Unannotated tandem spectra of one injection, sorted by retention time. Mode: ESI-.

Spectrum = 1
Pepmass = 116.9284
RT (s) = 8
#m/z | intensità %
100.9236 | 100

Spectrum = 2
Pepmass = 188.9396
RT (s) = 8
#m/z | intensità %
126.9049 | 100

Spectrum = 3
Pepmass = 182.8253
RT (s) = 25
#m/z | intensità %
182.8231 | 100
182.8411 | 33

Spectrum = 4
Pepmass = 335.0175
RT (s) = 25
#m/z | intensità %
253.0933 | 100

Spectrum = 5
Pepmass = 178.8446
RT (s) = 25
#m/z | intensità %
178.8462 | 100

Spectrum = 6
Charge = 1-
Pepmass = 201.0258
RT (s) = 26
#m/z | intensità %
157.0351 | 100
158.0371 | 27
201.0259 | 24
113.0466 | 19

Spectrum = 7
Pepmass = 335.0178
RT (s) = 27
#m/z | intensità %
182.8244 | 100
275.0630 | 85
141.0170 | 50
253.0932 | 48
184.8243 | 46
180.8288 | 35
172.8425 | 22
209.8894 | 21
277.0097 | 21
141.0044 | 21
276.0626 | 19
284.7284 | 18
174.8389 | 17
333.0202 | 16
218.7912 | 15
142.0071 | 15
187.0110 | 15
206.9125 | 15

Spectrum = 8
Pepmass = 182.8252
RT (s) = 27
#m/z | intensità %
182.8256 | 100
124.9918 | 6

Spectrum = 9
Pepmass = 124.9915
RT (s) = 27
#m/z | intensità %
124.9914 | 100
106.9801 | 55

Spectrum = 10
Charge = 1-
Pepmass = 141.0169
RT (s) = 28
#m/z | intensità %
140.8737 | 100

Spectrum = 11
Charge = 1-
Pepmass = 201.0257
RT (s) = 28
#m/z | intensità %
157.0354 | 100
158.0369 | 54

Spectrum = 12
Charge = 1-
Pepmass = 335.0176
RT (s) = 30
#m/z | intensità %
141.0056 | 100
275.0581 | 68
119.0339 | 39
101.0252 | 32
126.9054 | 30
276.0714 | 25
128.0358 | 23

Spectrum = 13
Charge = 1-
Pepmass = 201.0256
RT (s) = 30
#m/z | intensità %
157.0363 | 100
158.0390 | 14
113.0466 | 11
134.9955 | 10
115.0265 | 10

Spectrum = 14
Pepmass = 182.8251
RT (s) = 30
#m/z | intensità %
182.8254 | 100

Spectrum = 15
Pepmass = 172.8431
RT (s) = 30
#m/z | intensità %
128.8939 | 100
172.8437 | 43
134.0458 | 26

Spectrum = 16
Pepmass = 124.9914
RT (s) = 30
#m/z | intensità %
124.9907 | 100
106.9813 | 40

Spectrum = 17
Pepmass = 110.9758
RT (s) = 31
#m/z | intensità %
110.9759 | 100

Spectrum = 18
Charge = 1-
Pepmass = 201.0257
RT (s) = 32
#m/z | intensità %
157.0351 | 100
113.0466 | 62
201.0272 | 20

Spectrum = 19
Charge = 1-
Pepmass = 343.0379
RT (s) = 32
#m/z | intensità %
201.0256 | 100
202.0278 | 17
157.0376 | 6
203.0254 | 6
178.9217 | 4
203.0325 | 4
198.8835 | 3
240.8374 | 3
156.8742 | 3
200.8822 | 3
178.9753 | 3
180.8263 | 3

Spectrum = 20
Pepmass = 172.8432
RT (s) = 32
#m/z | intensità %
128.8930 | 100

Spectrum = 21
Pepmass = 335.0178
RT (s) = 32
#m/z | intensità %
253.0948 | 100
275.0634 | 64
192.9589 | 44
141.0049 | 32
194.9561 | 14
277.0610 | 14
126.9060 | 13
276.0701 | 13
176.9822 | 9
106.9790 | 9
143.0023 | 8
333.0503 | 8
194.9004 | 8
176.9962 | 8
254.0970 | 8
332.9832 | 8
220.9923 | 7
161.0420 | 7
232.9254 | 7
244.0363 | 7
293.0711 | 7
143.0369 | 7

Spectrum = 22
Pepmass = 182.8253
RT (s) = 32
#m/z | intensità %
182.8251 | 100

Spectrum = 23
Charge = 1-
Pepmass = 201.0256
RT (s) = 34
#m/z | intensità %
157.0360 | 100
113.0457 | 23
158.0352 | 15
174.9930 | 15

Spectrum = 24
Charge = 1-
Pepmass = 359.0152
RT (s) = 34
#m/z | intensità %
217.0030 | 100
201.0264 | 53
174.9921 | 32
173.0130 | 12
258.8110 | 8
250.9483 | 8
164.9034 | 8
202.0242 | 7
313.0393 | 6
176.9730 | 6
157.0376 | 5

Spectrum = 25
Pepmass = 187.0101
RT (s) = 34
#m/z | intensità %
143.0201 | 100
142.0066 | 40
115.0245 | 23

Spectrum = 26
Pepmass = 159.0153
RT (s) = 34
#m/z | intensità %
115.0290 | 100

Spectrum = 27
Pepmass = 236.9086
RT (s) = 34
#m/z | intensità %
176.9706 | 100

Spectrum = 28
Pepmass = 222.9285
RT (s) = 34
#m/z | intensità %
141.0185 | 100
126.9043 | 97
100.4105 | 95

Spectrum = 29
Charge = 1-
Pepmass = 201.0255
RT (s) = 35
#m/z | intensità %
157.0365 | 100
113.0464 | 20
114.0470 | 17
158.0342 | 10
201.0236 | 10

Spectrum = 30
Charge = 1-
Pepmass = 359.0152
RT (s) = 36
#m/z | intensità %
217.0030 | 100
201.0259 | 48
174.9930 | 29
173.0118 | 18
218.0087 | 10
202.0243 | 7
276.9841 | 7
157.0361 | 6
172.8412 | 6
175.9965 | 6

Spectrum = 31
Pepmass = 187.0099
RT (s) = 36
#m/z | intensità %
143.0218 | 100
141.0051 | 67
126.9061 | 40

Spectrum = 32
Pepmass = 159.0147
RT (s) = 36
#m/z | intensità %
115.0253 | 100

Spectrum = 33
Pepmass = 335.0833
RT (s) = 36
#m/z | intensità %
141.0040 | 100
275.0574 | 41
119.0347 | 31
142.0062 | 26
253.0927 | 26
192.9594 | 21
161.0455 | 18
255.1246 | 18

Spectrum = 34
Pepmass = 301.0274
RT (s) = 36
#m/z | intensità %
159.0157 | 100
217.0017 | 73
201.0230 | 43
114.0273 | 41
117.0209 | 37

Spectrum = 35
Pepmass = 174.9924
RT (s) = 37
#m/z | intensità %
132.9775 | 100

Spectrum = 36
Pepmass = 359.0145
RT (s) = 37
#m/z | intensità %
217.0039 | 100
201.0265 | 39
174.9924 | 28
202.0246 | 13
194.9523 | 6
173.0141 | 6
176.9836 | 6
186.8252 | 6
244.9248 | 6

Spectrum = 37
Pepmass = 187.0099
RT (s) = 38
#m/z | intensità %
143.0202 | 100
110.9856 | 64

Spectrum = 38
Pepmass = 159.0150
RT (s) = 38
#m/z | intensità %
115.0242 | 100

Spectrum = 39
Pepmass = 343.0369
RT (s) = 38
#m/z | intensità %
201.0250 | 100
157.0360 | 26
202.0266 | 22
174.9913 | 6
126.9034 | 5

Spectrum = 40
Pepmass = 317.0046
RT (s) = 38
#m/z | intensità %
217.0050 | 100
159.0141 | 90
176.9813 | 49
255.2288 | 36
212.8605 | 35
303.7359 | 35
225.0091 | 30

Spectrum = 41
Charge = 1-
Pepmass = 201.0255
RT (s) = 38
#m/z | intensità %
157.0358 | 100
158.0358 | 38
113.0460 | 30
118.0012 | 17

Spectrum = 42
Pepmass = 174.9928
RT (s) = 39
#m/z | intensità %
131.0016 | 100

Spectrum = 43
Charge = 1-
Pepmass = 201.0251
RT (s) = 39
#m/z | intensità %
157.0352 | 100
113.0459 | 35
156.9789 | 9
158.0372 | 9

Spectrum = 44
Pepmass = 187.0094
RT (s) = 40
#m/z | intensità %
143.0217 | 100
141.0046 | 84
117.0005 | 61
118.0044 | 51
159.0135 | 51

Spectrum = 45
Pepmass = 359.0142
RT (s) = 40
#m/z | intensità %
217.0033 | 100
201.0269 | 39
173.0121 | 18
157.0345 | 13
174.9932 | 10
218.0055 | 8
126.9022 | 6

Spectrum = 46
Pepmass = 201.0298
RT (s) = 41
#m/z | intensità %
157.0362 | 100
113.0446 | 11
141.0051 | 11
158.0351 | 10

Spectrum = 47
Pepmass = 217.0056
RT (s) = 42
#m/z | intensità %
156.9828 | 100
174.9930 | 74
173.0132 | 52
129.0229 | 12
132.9833 | 9
114.9719 | 8

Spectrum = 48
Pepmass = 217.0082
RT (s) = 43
#m/z | intensità %
174.9925 | 100
156.9828 | 69
132.9813 | 64
173.0142 | 46
131.0020 | 18
114.9719 | 15
200.9722 | 13

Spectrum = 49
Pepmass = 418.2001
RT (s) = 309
#m/z | intensità %
163.0888 | 100

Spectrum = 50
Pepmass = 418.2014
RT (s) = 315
#m/z | intensità %
418.2034 | 100
163.0880 | 50
190.0982 | 37
191.1045 | 35
310.8731 | 27

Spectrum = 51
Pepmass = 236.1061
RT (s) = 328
#m/z | intensità %
178.0886 | 100
192.1198 | 90

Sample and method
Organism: Asparagopsis taxiformis
MS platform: Bruker timsTOF
Preparation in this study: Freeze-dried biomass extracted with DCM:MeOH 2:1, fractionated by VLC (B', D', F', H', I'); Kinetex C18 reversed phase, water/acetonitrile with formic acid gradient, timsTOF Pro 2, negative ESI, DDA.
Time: Summer
Sampling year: 2022
Material: gametophyte thalli
This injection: chromatography: Reversed phase; Phenomenex Kinetex C18 (50 x 2.1mm,1.7um)
Dataset: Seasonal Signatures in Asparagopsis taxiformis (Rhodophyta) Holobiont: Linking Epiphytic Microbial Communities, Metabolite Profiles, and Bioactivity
